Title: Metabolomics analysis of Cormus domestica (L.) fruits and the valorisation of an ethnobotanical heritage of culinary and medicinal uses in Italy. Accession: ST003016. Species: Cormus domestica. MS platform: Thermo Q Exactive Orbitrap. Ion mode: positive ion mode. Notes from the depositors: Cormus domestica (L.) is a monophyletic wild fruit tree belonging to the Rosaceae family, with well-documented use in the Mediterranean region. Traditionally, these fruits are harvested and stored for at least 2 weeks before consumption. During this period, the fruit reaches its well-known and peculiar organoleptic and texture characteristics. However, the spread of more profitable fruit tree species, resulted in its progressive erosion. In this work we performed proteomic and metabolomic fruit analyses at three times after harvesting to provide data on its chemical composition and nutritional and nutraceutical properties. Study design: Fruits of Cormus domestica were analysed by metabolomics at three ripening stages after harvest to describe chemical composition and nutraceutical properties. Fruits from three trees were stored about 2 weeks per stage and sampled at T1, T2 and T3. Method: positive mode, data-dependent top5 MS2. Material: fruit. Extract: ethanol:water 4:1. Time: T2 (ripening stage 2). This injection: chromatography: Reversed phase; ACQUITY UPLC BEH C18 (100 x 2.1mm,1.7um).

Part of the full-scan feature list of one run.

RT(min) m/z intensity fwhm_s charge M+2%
9.82 332.2793 9.1e5 3 - -
9.82 307.2606 8.8e5 6 - -
9.83 471.3466 3.5e6 4 1 -
9.83 313.2347 2.9e6 6 - -
9.83 393.2609 1.3e6 8 - -
9.83 300.2895 9.7e5 5 - -
9.83 143.0701 8.7e5 6 - -
9.83 209.1897 7.2e5 3 - -
9.84 279.2317 5.6e6 3 - -
9.84 357.2609 3.4e6 3 - -
9.84 315.1564 2.2e6 3 - -
9.84 335.2191 1.2e6 6 - -
9.84 217.1042 1.0e6 51 - -
9.86 525.3548 4.5e6 3 - -
9.86 113.0959 8.7e5 133 - -
9.86 283.2248 7.7e5 9 - -
9.87 507.2925 5.1e6 5 1 -
9.87 401.2872 2.5e6 3 - -
9.87 320.2558 2.3e6 4 - -
9.87 183.1016 1.8e6 4 - -
9.87 375.2141 1.6e6 3 - -
9.87 395.2766 1.6e6 11 1 -
9.87 481.3649 1.1e6 4 - -
9.87 297.2038 1.0e6 4 - -
9.87 298.2740 7.9e5 5 - -
9.87 365.3028 6.9e5 7 - -
9.88 551.3187 5.0e6 5 1 -
9.88 302.3052 3.9e6 3 - -
9.88 419.2402 3.5e6 6 - -
9.88 312.2532 2.6e6 3 - -
9.88 226.1588 1.1e6 3 - -
9.88 455.3517 9.1e5 3 - -
9.90 329.1593 6.8e6 3 - -
9.90 463.2663 6.5e6 6 1 -
9.90 595.3448 5.3e6 4 1 -
9.90 441.1883 5.2e6 3 - -
9.90 311.1261 3.3e6 4 - -
9.90 493.2016 2.8e6 3 - -
9.90 502.3370 1.4e6 4 - -
9.90 463.3087 1.1e6 2 - -
9.90 162.9916 1.0e6 30 - -
9.90 458.3112 8.2e5 4 - -
9.90 347.2191 6.9e5 5 - -
9.91 639.3709 4.8e6 4 1 -
9.91 683.3973 4.0e6 4 1 -
9.91 121.0646 2.5e6 5 - -
9.91 678.4420 2.0e6 4 - -
9.91 634.4156 2.0e6 4 - -
9.91 546.3632 1.9e6 5 1 -
9.91 590.3894 1.8e6 5 1 -
9.91 339.2525 1.4e6 2 - -
9.91 165.0910 1.0e6 3 - -
9.92 471.3463 4.8e6 4 1 -
9.92 371.3265 3.7e6 2 - -
9.92 727.4236 3.1e6 4 1 -
9.92 351.2504 2.6e6 4 - -
9.92 397.2194 2.3e6 4 - -
9.92 771.4495 2.2e6 3 - -
9.92 375.2060 1.5e6 3 - -
9.92 93.0545 1.3e6 162 - -
9.94 353.2660 3.5e6 3 - -
9.94 441.2457 2.1e6 3 2 -
9.94 291.1929 2.0e6 4 - -
9.94 271.1538 1.9e6 3 - -
9.94 335.2554 1.8e6 4 - -
9.94 313.2736 9.4e5 4 - -
9.94 172.9877 6.7e5 95 - -
9.95 255.1427 6.2e6 2 2 -
9.95 344.3157 5.8e6 3 - -
9.95 509.2873 3.7e6 2 - -
9.95 511.2579 1.8e6 3 - -
9.95 322.2716 1.5e6 4 - -
9.96 597.3396 7.5e6 2 1 -
9.96 553.3137 5.7e6 3 - -
9.96 79.0752 3.5e6 10 - -
9.96 511.3386 2.8e6 3 - -
9.96 402.3573 2.4e6 3 - -
9.96 74.0599 1.1e6 245 - -
9.97 641.3654 6.8e6 3 1 -
9.97 360.3621 6.2e6 3 1 -
9.97 685.3921 4.5e6 3 1 -
9.97 91.4605 2.2e6 3 - -
9.97 195.1013 2.0e6 6 - -
9.97 604.4408 1.7e6 3 - -
9.97 650.4464 1.3e6 2 - -
9.98 779.5147 7.0e6 2 1 -
9.98 365.2082 6.1e6 3 2 -
9.98 387.2213 4.2e6 3 - -
9.98 74.3787 4.1e6 3 - -
9.98 729.4184 3.2e6 3 1 -
9.98 74.3775 3.2e6 3 - -
9.98 409.2343 2.8e6 3 - -
9.98 79.2706 2.7e6 3 - -
9.98 79.2691 2.4e6 3 - -
9.98 73.8282 2.2e6 3 - -
9.98 773.4441 2.2e6 3 - -
9.98 73.8269 1.8e6 3 - -
9.98 74.4902 1.4e6 3 - -
9.98 78.7187 1.2e6 3 - -
9.98 737.4063 1.2e6 3 - -
9.98 453.3354 1.2e6 4 - -
9.98 439.3182 1.0e6 5 - -
9.98 377.1912 6.7e5 4 - -
10.00 500.2952 7.4e6 4 2 -
10.00 497.8176 6.0e6 3 2 -
10.00 889.5489 4.4e6 3 1 -
10.00 445.2781 4.2e6 3 2 -
10.00 451.3140 3.5e6 3 - -
10.00 423.2651 3.2e6 3 - -
10.00 467.2913 3.1e6 3 - -
10.00 884.5933 3.0e6 3 1 -
10.00 823.5405 3.0e6 3 - -
10.00 293.2086 2.1e6 4 - -
10.00 446.2365 1.9e6 3 - -
10.00 431.2475 1.9e6 3 - -
10.00 424.2238 1.7e6 3 2 -
10.00 933.5745 1.6e6 3 - -
10.00 817.4705 1.3e6 3 - -
10.00 464.8132 1.2e6 3 - -
10.00 591.2706 7.2e5 4 - -
10.01 320.2559 4.7e6 3 - -
10.01 429.3006 4.7e6 4 2 -
10.01 407.2874 3.4e6 3 - -
10.01 473.3264 2.6e6 3 - -
10.01 519.8308 2.6e6 3 - -
10.01 522.3088 2.4e6 4 - -
10.01 455.3516 2.4e6 5 1 -
10.01 467.3495 1.6e6 6 1 -
10.01 437.3411 1.3e6 4 - -
10.01 298.2740 1.1e6 6 - -
10.01 207.1742 9.3e5 3 - -
10.02 481.3649 1.6e6 2 1 -
10.02 249.1824 1.5e6 2 - -
10.02 373.1618 1.3e6 4 - -
10.02 279.1929 1.0e6 3 - -
10.04 319.2242 3.7e6 4 1 -
10.04 297.2411 2.2e6 10 1 -
10.04 463.3389 8.8e5 14 - -
10.05 283.2242 2.0e6 5 - -
10.05 141.9584 1.6e6 20 - -
10.05 331.2604 1.0e6 2 - -
10.06 228.2319 3.2e6 3 - -
10.06 274.2139 2.0e6 11 1 -
10.06 250.2138 1.9e6 3 - -
10.06 337.2346 9.6e5 6 - -
10.08 391.3178 4.1e6 4 1 -
10.08 252.2319 1.0e6 7 - -
10.08 499.3752 9.0e5 4 - -
10.09 353.2658 3.6e6 3 - -
10.09 493.3283 2.2e6 4 1 -
10.09 307.2241 1.9e6 7 - -
10.09 104.1068 9.9e5 3 - -
10.09 445.3279 6.9e5 4 - -
10.10 203.0487 1.9e6 5 - -
10.10 262.2139 1.7e6 3 - -
10.10 240.2318 1.6e6 3 - -
10.10 465.3332 9.3e5 4 - -
10.10 269.2085 8.7e5 3 - -
10.10 311.2190 7.9e5 6 - -
10.12 311.2942 3.9e6 3 - -
10.12 419.3128 2.8e6 4 1 -
10.12 425.3773 1.7e6 3 - -
10.12 511.3181 1.0e6 4 - -
10.13 321.2398 6.0e6 6 1 -
10.13 313.2735 2.2e6 4 - -
10.13 293.2085 1.9e6 3 - -
10.13 299.2579 1.7e6 3 - -
10.14 465.3546 8.6e5 9 - -
10.16 312.3622 4.3e6 3 - -
10.16 391.2451 2.2e6 2 - -
10.16 389.3023 1.2e6 7 - -
10.16 401.3022 8.6e5 3 - -
10.17 331.2241 5.9e6 5 1 -
10.17 309.2414 2.2e6 6 - -
10.17 409.3461 2.0e6 3 1 -
10.17 305.2108 1.7e6 3 - -
10.17 140.0680 1.5e6 19 - -
10.17 335.2919 1.4e6 4 - -
10.17 589.3406 1.3e6 5 - -
10.17 355.1523 1.2e6 4 - -
10.17 485.1122 8.5e5 3 - -
10.17 517.3261 8.0e5 6 - -
10.18 379.2452 8.5e5 6 - -
10.18 327.2507 7.8e5 4 - -
10.20 323.2554 6.7e6 4 - -
10.20 333.2397 4.5e6 5 1 -
10.20 283.2630 2.6e6 4 - -
10.20 467.3492 1.4e6 5 1 -
10.20 293.2468 1.4e6 5 - -
10.20 235.2053 9.2e5 6 - -
10.20 349.2346 8.9e5 13 - -
10.22 307.2605 1.8e6 4 - -
10.22 395.3130 1.5e6 3 - -
10.22 421.3288 1.0e6 10 - -
10.24 407.3128 3.0e6 6 1 -
10.24 474.3655 2.2e6 2 - -
10.24 507.3289 7.9e5 5 - -
10.24 463.3028 7.1e5 6 - -
10.25 316.2035 3.0e6 6 1 -
10.25 104.1068 2.6e6 3 - -
10.25 261.2211 2.3e6 5 - -
10.25 337.2346 2.2e6 3 - -
10.25 262.2140 1.6e6 5 - -
10.25 362.2000 1.5e6 5 - -
10.25 240.2318 1.5e6 5 - -
10.25 323.3056 9.9e5 5 - -
10.25 551.3545 7.3e5 4 - -
10.25 203.0432 6.7e5 21 - -
10.26 363.2867 6.6e6 4 1 -
10.26 297.2399 3.7e6 7 1 -
10.26 384.1931 1.9e6 3 - -
10.26 355.3203 1.0e6 4 - -
10.28 437.3410 4.4e6 4 1 -
10.28 514.4251 2.5e6 4 - -
10.28 293.2086 2.4e6 3 - -
10.28 493.3084 1.8e6 5 - -
10.28 754.5742 1.5e6 3 1 -
10.28 371.1624 1.4e6 12 1 -
10.28 343.2840 1.1e6 4 - -
10.28 191.1793 6.9e5 3 - -
10.29 403.3179 4.6e6 4 1 -
10.29 247.1691 3.3e6 3 - -
10.29 207.1741 3.1e6 4 - -
10.29 380.3367 2.1e6 4 - -
10.29 189.1635 1.2e6 3 - -
10.29 381.3363 1.1e6 4 - -
10.29 288.2298 7.2e5 7 - -
10.29 151.0963 7.1e5 4 - -
10.30 467.3492 2.3e6 4 1 -
10.30 424.3630 2.0e6 6 1 -
10.30 257.1896 1.4e6 4 - -
10.30 363.3102 9.9e5 4 - -
10.32 473.3445 7.5e6 6 1 -
10.32 145.0494 5.2e6 17 - -
10.32 517.3705 4.6e6 5 1 -
10.32 561.3966 3.1e6 6 1 -
10.32 512.4154 2.7e6 5 1 -
10.32 468.3893 2.7e6 5 1 -
10.32 556.4415 1.6e6 6 - -
10.32 227.1250 1.6e6 152 - -
10.32 600.4678 1.1e6 6 1 -
10.32 644.4939 9.9e5 5 - -
10.32 399.1785 8.8e5 3 - -
10.32 693.4749 8.6e5 4 - -
10.32 267.0386 8.0e5 115 - -
10.32 447.3441 7.4e5 4 - -
10.32 427.3565 7.0e5 16 - -
10.33 292.2035 5.1e6 3 - -
10.33 362.1665 4.1e6 2 - -
10.33 237.2212 4.0e6 3 - -
10.33 344.2170 3.8e6 2 - -
10.33 299.3054 3.7e6 2 - -
10.33 605.4228 1.8e6 6 1 -
10.33 649.4491 1.5e6 5 1 -
10.33 535.3395 1.2e6 6 - -
10.33 323.2187 1.1e6 6 - -
10.33 513.3571 9.3e5 5 - -
10.34 542.3213 6.3e6 2 - -
10.34 141.9584 1.5e6 6 - -
10.34 349.3076 7.7e5 5 - -
10.36 329.2448 1.8e6 4 - -
10.36 162.9915 8.8e5 4 - -
10.37 145.0494 4.6e6 3 - -
10.37 313.1772 3.3e6 3 - -
10.37 325.2347 2.3e6 3 - -
10.37 277.2137 1.6e6 3 - -
10.37 179.0703 1.1e6 2 - -
10.37 326.2000 1.1e6 2 - -
10.37 161.0595 7.9e5 2 - -
10.37 291.1952 7.8e5 3 - -
10.38 425.2870 5.4e6 3 - -
10.38 253.2136 4.4e6 2 - -
10.38 477.3545 8.1e5 6 - -
10.38 443.2047 6.8e5 3 - -
10.40 493.3286 3.1e6 5 1 -
10.40 374.3026 2.2e6 4 - -
10.40 141.9584 1.3e6 12 - -
10.40 376.3184 1.2e6 3 - -
10.40 433.3285 7.9e5 4 - -
10.41 275.2579 2.3e6 2 - -
10.41 629.4021 2.0e6 3 1 -
10.41 465.2821 1.6e6 5 1 -
10.41 377.3024 1.5e6 2 - -
10.41 295.2630 1.3e6 7 - -
10.41 162.9915 8.9e5 8 - -
10.42 429.3184 5.4e6 4 1 -
10.42 145.0494 5.1e6 10 - -
10.45 101.0960 6.5e6 20 - -
10.45 357.2035 3.6e6 4 1 -
10.45 361.2346 1.8e6 4 - -
10.45 267.2292 1.3e6 17 - -
10.45 335.2210 9.3e5 4 - -
10.45 553.2557 8.2e5 5 - -
10.45 289.2738 6.8e5 9 - -
10.46 315.2527 2.5e6 6 1 -
10.48 581.5015 7.4e6 2 1 -
10.48 388.1822 5.8e6 2 - -
10.48 245.2261 5.7e6 2 - -
10.48 348.2382 4.2e6 2 - -
10.48 390.1790 3.1e6 2 - -
10.48 311.3057 2.4e6 2 - -
10.48 380.1875 2.3e6 2 - -
10.48 339.3371 2.3e6 2 - -
10.48 392.1774 2.1e6 2 - -
10.48 75.5602 2.0e6 2 - -
10.48 156.1381 1.7e6 2 - -
10.48 432.2033 1.7e6 2 - -
10.48 170.1537 1.6e6 2 - -
10.48 184.1694 1.6e6 2 - -
10.48 198.1851 1.6e6 2 - -
10.48 326.2455 1.5e6 9 - -
10.48 431.3492 1.1e6 6 - -
10.48 312.2888 8.3e5 4 - -
10.49 535.3601 9.9e5 3 - -
10.49 333.3001 7.6e5 8 - -
10.50 394.3524 4.2e6 5 1 -
10.50 277.2137 2.2e6 4 - -
10.50 377.3256 1.9e6 5 - -
10.50 350.3262 1.9e6 5 1 -
10.50 151.0963 1.3e6 4 - -
10.50 195.1225 1.2e6 6 - -
10.50 387.2529 1.2e6 6 2 -
10.50 422.3837 8.1e5 4 - -
10.50 431.2793 7.8e5 5 - -
10.50 378.3570 6.9e5 5 - -
10.52 531.3863 7.1e6 6 1 -
10.52 575.4123 4.7e6 6 1 -
10.52 438.3786 4.0e6 6 1 -
10.52 482.4048 4.0e6 6 1 -
10.52 526.4309 3.9e6 6 1 -
10.52 619.4385 3.2e6 6 1 -
10.52 433.3650 3.0e6 3 1 -
10.52 570.4571 2.2e6 6 1 -
10.52 663.4649 2.2e6 5 1 -
10.52 614.4835 1.7e6 6 - -
10.52 421.3286 1.5e6 5 - -
10.52 658.5095 1.3e6 5 - -
10.52 421.3517 1.1e6 5 - -
10.52 707.4909 1.0e6 5 - -
10.52 465.3782 8.5e5 4 - -
10.53 377.2659 3.6e6 3 - -
10.53 409.2665 8.9e5 5 - -
10.54 352.2157 2.7e6 3 - -
10.54 297.2787 2.1e6 4 - -
10.54 461.3599 1.2e6 9 - -
10.54 353.2297 8.3e5 7 - -
10.54 349.2709 7.4e5 7 - -
10.56 304.2997 2.7e6 3 - -
10.57 393.3513 1.0e6 2 - -
10.57 162.9915 9.4e5 17 - -
10.58 203.0488 1.8e6 9 - -
10.58 323.2555 1.4e6 3 - -
10.60 351.2503 2.6e6 4 - -
10.60 537.3553 1.8e6 5 1 -
10.61 368.4248 1.1e6 3 - -
10.62 306.2789 2.6e6 5 - -
10.62 339.2504 1.2e6 6 - -
10.62 447.3441 8.8e5 6 - -
10.64 328.2609 7.6e6 5 1 -
10.64 479.3492 4.4e6 4 1 -
10.64 191.1792 3.1e6 4 1 -
10.64 637.4281 2.5e6 5 1 -
10.64 681.4544 2.1e6 4 1 -
10.64 282.2214 1.6e6 5 - -
10.64 417.2971 1.6e6 5 - -
10.64 501.3309 1.5e6 3 - -
10.64 725.4805 1.4e6 3 1 -
10.64 769.5068 8.8e5 3 - -
10.64 676.4996 8.6e5 4 - -
10.64 339.1573 6.7e5 5 - -
10.65 340.2157 6.8e6 5 - -
10.65 505.3495 4.1e6 4 1 -
10.65 549.3757 3.9e6 4 1 -
10.65 294.2193 3.7e6 5 - -
10.65 593.4018 3.2e6 5 1 -
10.65 461.3234 3.1e6 5 1 -
10.65 588.4467 1.6e6 3 1 -
10.65 149.0230 1.4e6 7 - -
10.65 632.4729 1.3e6 3 - -
10.65 544.4204 1.2e6 3 - -
10.65 500.3944 1.2e6 3 - -
10.65 457.3671 1.2e6 5 - -
10.66 405.3336 3.4e6 4 - -
10.66 295.2629 9.6e5 4 - -
10.66 203.0624 7.0e5 21 - -
10.68 401.2660 3.8e6 3 - -
10.68 177.1636 1.7e6 3 - -
10.68 425.3773 9.8e5 3 - -
10.68 316.2608 9.4e5 3 - -
10.68 313.2732 9.2e5 9 - -
10.68 443.3880 9.2e5 3 - -
10.69 325.2713 5.7e6 6 1 -
10.69 220.9343 3.2e6 30 - -
10.69 445.3646 2.5e6 4 - -
10.69 628.4987 7.5e5 5 - -
10.70 501.3756 5.8e6 6 1 -
10.70 545.4014 3.4e6 6 1 -
10.70 496.4202 1.6e6 6 1 -
10.70 408.3682 1.6e6 6 - -
10.70 540.4466 1.5e6 6 1 -
